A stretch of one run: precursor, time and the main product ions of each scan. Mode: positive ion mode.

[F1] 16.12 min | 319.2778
133.095 = 164; 151.025 = 999; 245.220 = 45; 247.294 = 49; 249.143 = 51; 257.311 = 311; 259.221 = 60; 263.197 = 78; 274.341 = 47; 301.150 = 367; 302.155 = 106

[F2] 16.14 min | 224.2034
105.119 = 41; 121.126 = 52; 125.099 = 97; 136.085 = 43; 138.093 = 61; 143.190 = 101; 148.110 = 130; 149.036 = 212; 150.183 = 88; 153.125 = 49; 162.146 = 88; 163.189 = 78; 165.093 = 197; 168.099 = 45; 178.099 = 227; 180.148 = 77; 181.175 = 54; 182.948 = 64; 187.946 = 89; 189.231 = 168; 196.179 = 66; 196.835 = 85; 206.180 = 564; 207.139 = 999; 208.016 = 625; 208.996 = 328

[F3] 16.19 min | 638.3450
393.090 = 114; 394.093 = 77; 525.184 = 68; 526.187 = 245; 581.246 = 169; 582.251 = 999

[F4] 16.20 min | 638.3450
581.293 = 221; 582.245 = 999; 583.287 = 62; 621.135 = 303

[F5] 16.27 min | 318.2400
181.160 = 79; 188.225 = 53; 192.107 = 56; 194.203 = 115; 203.231 = 79; 215.203 = 44; 216.244 = 106; 225.040 = 70; 236.104 = 58; 243.235 = 51; 248.191 = 189; 258.194 = 152; 262.147 = 654; 272.268 = 61; 273.298 = 81; 274.279 = 101; 282.279 = 195; 283.282 = 220; 286.210 = 242; 288.291 = 45; 300.171 = 882; 301.190 = 999; 302.246 = 203; 304.329 = 74

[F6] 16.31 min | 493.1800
369.189 = 999; 393.082 = 887; 437.089 = 261; 449.149 = 621

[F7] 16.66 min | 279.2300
95.097 = 104; 109.070 = 71; 121.108 = 54; 123.085 = 87; 127.106 = 182; 135.083 = 147; 137.089 = 97; 147.073 = 58; 149.027 = 142; 151.103 = 72; 153.101 = 97; 163.092 = 50; 165.111 = 89; 167.119 = 78; 169.100 = 46; 177.215 = 42; 179.223 = 52; 181.187 = 42; 195.140 = 88; 205.104 = 270; 209.225 = 60; 223.160 = 85; 233.249 = 180; 243.217 = 314; 261.212 = 999; 262.212 = 102

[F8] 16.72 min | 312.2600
183.022 = 999; 239.190 = 42; 240.185 = 161; 277.168 = 104; 294.212 = 237; 295.227 = 215

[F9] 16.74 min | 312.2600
183.057 = 999; 240.239 = 143; 277.179 = 80; 294.236 = 172; 295.214 = 208

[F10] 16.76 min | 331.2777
111.017 = 16; 175.041 = 32; 176.969 = 22; 203.101 = 18; 205.175 = 20; 252.940 = 331; 254.115 = 28; 255.006 = 81; 259.124 = 26; 261.037 = 17; 270.249 = 28; 271.267 = 57; 271.994 = 15; 275.108 = 35; 277.123 = 26; 285.191 = 18; 287.201 = 19; 295.154 = 52; 299.156 = 17; 303.298 = 48; 313.180 = 317; 314.193 = 114; 315.348 = 43; 331.280 = 999

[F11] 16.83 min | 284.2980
88.072 = 47; 127.157 = 47; 158.097 = 999; 170.176 = 75; 224.126 = 43; 242.283 = 84; 248.283 = 72; 249.231 = 81; 252.181 = 66; 256.256 = 695; 266.264 = 462; 267.288 = 225

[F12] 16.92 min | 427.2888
315.140 = 999; 321.220 = 42; 329.161 = 102; 409.268 = 135

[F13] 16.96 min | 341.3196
267.184 = 50; 278.264 = 52; 279.230 = 49; 281.340 = 162; 285.215 = 41; 296.198 = 999; 297.169 = 55; 299.303 = 82; 323.188 = 355; 324.218 = 210

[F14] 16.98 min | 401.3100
300.214 = 104; 301.207 = 189; 329.410 = 44; 356.279 = 89; 365.269 = 40; 383.363 = 126; 384.298 = 999; 385.034 = 42

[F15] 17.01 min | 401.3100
299.084 = 45; 300.117 = 145; 301.222 = 208; 355.124 = 61; 356.155 = 114; 365.294 = 72; 383.214 = 185; 384.233 = 999

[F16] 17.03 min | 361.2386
127.162 = 46; 163.186 = 85; 187.218 = 70; 200.221 = 51; 203.012 = 42; 207.071 = 354; 219.256 = 42; 223.120 = 43; 227.069 = 69; 247.053 = 88; 251.260 = 76; 259.165 = 406; 269.150 = 91; 285.204 = 74; 289.096 = 125; 291.191 = 44; 297.225 = 119; 298.347 = 170; 301.216 = 88; 303.251 = 43; 305.033 = 841; 305.775 = 62; 309.902 = 72; 314.211 = 117; 315.190 = 165; 316.919 = 86; 319.065 = 484; 319.933 = 57; 325.254 = 220; 326.391 = 99; 329.257 = 102; 333.264 = 98; 343.249 = 999; 344.370 = 201

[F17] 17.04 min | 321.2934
98.985 = 283; 109.102 = 291; 113.086 = 168; 116.969 = 200; 120.081 = 185; 147.022 = 218; 233.156 = 344; 289.229 = 999; 303.232 = 231; 304.232 = 212

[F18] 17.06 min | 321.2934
233.164 = 48; 237.160 = 45; 276.239 = 999; 277.301 = 50; 303.377 = 318; 304.331 = 64

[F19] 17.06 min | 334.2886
146.109 = 70; 193.054 = 62; 222.151 = 140; 256.968 = 63; 278.214 = 999; 278.735 = 62; 316.256 = 101; 317.249 = 302

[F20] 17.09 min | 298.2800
263.219 = 108; 280.262 = 108; 281.216 = 999

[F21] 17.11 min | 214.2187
130.074 = 56; 157.997 = 999; 164.111 = 56; 178.194 = 112; 179.216 = 115; 182.171 = 210; 196.166 = 450; 197.149 = 243

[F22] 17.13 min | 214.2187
112.118 = 58; 129.127 = 58; 141.015 = 51; 154.113 = 75; 155.127 = 42; 156.116 = 83; 157.090 = 51; 158.034 = 999; 161.121 = 146; 167.103 = 41; 171.218 = 61; 178.229 = 97; 196.193 = 834; 197.237 = 384; 197.861 = 52

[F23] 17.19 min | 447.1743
146.941 = 42; 159.027 = 68; 176.999 = 289; 185.063 = 42; 215.088 = 127; 223.026 = 69; 241.134 = 305; 259.009 = 91; 271.153 = 132; 279.069 = 139; 305.050 = 43; 335.062 = 553; 361.051 = 275; 391.083 = 999; 417.148 = 413; 418.169 = 51; 429.142 = 46

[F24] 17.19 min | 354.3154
103.076 = 999; 163.135 = 80

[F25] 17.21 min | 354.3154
103.097 = 999; 175.125 = 659; 230.042 = 47; 238.108 = 41; 267.063 = 222; 279.164 = 56; 280.254 = 397; 294.173 = 46; 297.184 = 78; 298.235 = 241; 309.242 = 153; 318.370 = 44; 322.152 = 81; 336.272 = 917; 337.249 = 444

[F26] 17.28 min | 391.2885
117.011 = 116; 147.021 = 68; 149.025 = 573; 165.032 = 41; 177.033 = 116; 215.145 = 60; 223.054 = 999; 241.065 = 129; 279.117 = 251; 297.127 = 249; 305.036 = 107; 335.047 = 478; 343.089 = 115; 361.099 = 223; 373.282 = 48

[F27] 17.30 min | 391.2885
113.111 = 215; 149.006 = 522; 167.034 = 76; 222.977 = 75; 261.111 = 130; 279.071 = 693; 335.025 = 999; 336.024 = 99; 361.032 = 115; 373.297 = 354; 374.140 = 68

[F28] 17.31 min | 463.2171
147.118 = 44; 275.010 = 331; 351.043 = 166; 369.169 = 150; 407.106 = 999

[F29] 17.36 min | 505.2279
205.078 = 50; 286.346 = 42; 299.130 = 150; 397.135 = 47; 405.401 = 42; 412.252 = 67; 431.174 = 42; 432.327 = 60; 445.364 = 82; 447.337 = 58; 449.366 = 89; 453.809 = 98; 455.459 = 44; 459.486 = 169; 460.319 = 164; 469.419 = 117; 470.673 = 61; 473.367 = 90; 477.138 = 41; 487.408 = 697; 488.362 = 999; 489.486 = 130; 490.137 = 68; 496.304 = 47

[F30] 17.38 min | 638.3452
252.084 = 48; 337.025 = 43; 393.088 = 82; 394.090 = 53; 525.184 = 91; 526.187 = 255; 581.247 = 106; 582.251 = 999

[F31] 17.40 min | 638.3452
581.239 = 158; 582.252 = 999; 583.254 = 89; 620.189 = 46; 621.396 = 211

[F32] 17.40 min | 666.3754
215.145 = 87; 223.054 = 170; 271.207 = 129; 279.117 = 182; 335.180 = 85; 433.158 = 292; 453.127 = 205; 509.190 = 538; 565.253 = 78; 621.315 = 999

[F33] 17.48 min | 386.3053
214.174 = 75; 239.234 = 44; 241.196 = 123; 253.245 = 61; 288.226 = 60; 298.337 = 76; 299.285 = 67; 309.317 = 48; 323.270 = 218; 330.284 = 59; 331.221 = 144; 341.328 = 400; 351.020 = 79; 368.286 = 429; 369.269 = 999; 378.291 = 45

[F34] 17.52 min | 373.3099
123.089 = 46; 133.086 = 118; 147.047 = 198; 157.158 = 98; 165.087 = 115; 175.081 = 146; 182.073 = 689; 210.163 = 46; 211.153 = 76; 212.133 = 105; 228.053 = 999; 264.191 = 41; 327.023 = 97; 328.067 = 161; 345.220 = 46; 355.240 = 171; 356.225 = 55; 357.198 = 111

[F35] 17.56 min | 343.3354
94.109 = 210; 123.120 = 281; 139.083 = 244; 141.865 = 223; 165.043 = 234; 169.135 = 273; 229.112 = 506; 231.138 = 265; 243.101 = 341; 282.281 = 585; 283.212 = 279; 313.007 = 999; 325.045 = 712; 325.219 = 633; 325.253 = 244; 326.140 = 256

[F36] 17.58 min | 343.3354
174.057 = 43; 199.077 = 42; 207.140 = 66; 211.203 = 54; 225.127 = 46; 231.149 = 87; 240.253 = 46; 243.116 = 319; 255.315 = 76; 261.119 = 47; 271.205 = 215; 273.227 = 70; 280.344 = 82; 283.194 = 61; 285.221 = 80; 297.311 = 97; 298.339 = 999; 299.273 = 78; 301.189 = 60; 307.288 = 107; 311.227 = 89; 313.012 = 462; 314.104 = 60; 325.294 = 735; 326.355 = 135; 328.741 = 42; 343.339 = 149

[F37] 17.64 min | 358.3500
116.054 = 999; 229.975 = 603; 239.971 = 96; 283.039 = 74

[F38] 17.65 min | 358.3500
116.077 = 43; 191.066 = 269; 211.900 = 123; 269.255 = 63; 295.297 = 76; 312.706 = 323; 313.318 = 999; 316.169 = 40; 323.330 = 111; 330.733 = 49; 340.281 = 368; 341.171 = 308; 342.206 = 60

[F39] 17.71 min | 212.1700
135.097 = 40; 149.167 = 72; 159.052 = 186; 177.090 = 572; 194.135 = 348; 195.097 = 999

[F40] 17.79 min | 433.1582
210.823 = 41; 215.073 = 143; 222.981 = 100; 244.930 = 169; 279.079 = 317; 320.951 = 775; 322.966 = 288; 335.154 = 123; 377.044 = 999; 378.068 = 55; 388.240 = 81; 415.307 = 173; 416.206 = 52

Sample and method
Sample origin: Mus musculus
MS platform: LTQ Orbitrap Velos
Preparation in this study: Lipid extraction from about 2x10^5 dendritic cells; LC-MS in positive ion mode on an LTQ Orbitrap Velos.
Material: dendritic cells
Time: 24 h
Treatment: mock inoculum
Method: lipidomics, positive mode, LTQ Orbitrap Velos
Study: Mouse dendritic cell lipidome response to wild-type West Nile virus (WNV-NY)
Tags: omics, proteomics, West Nile virus
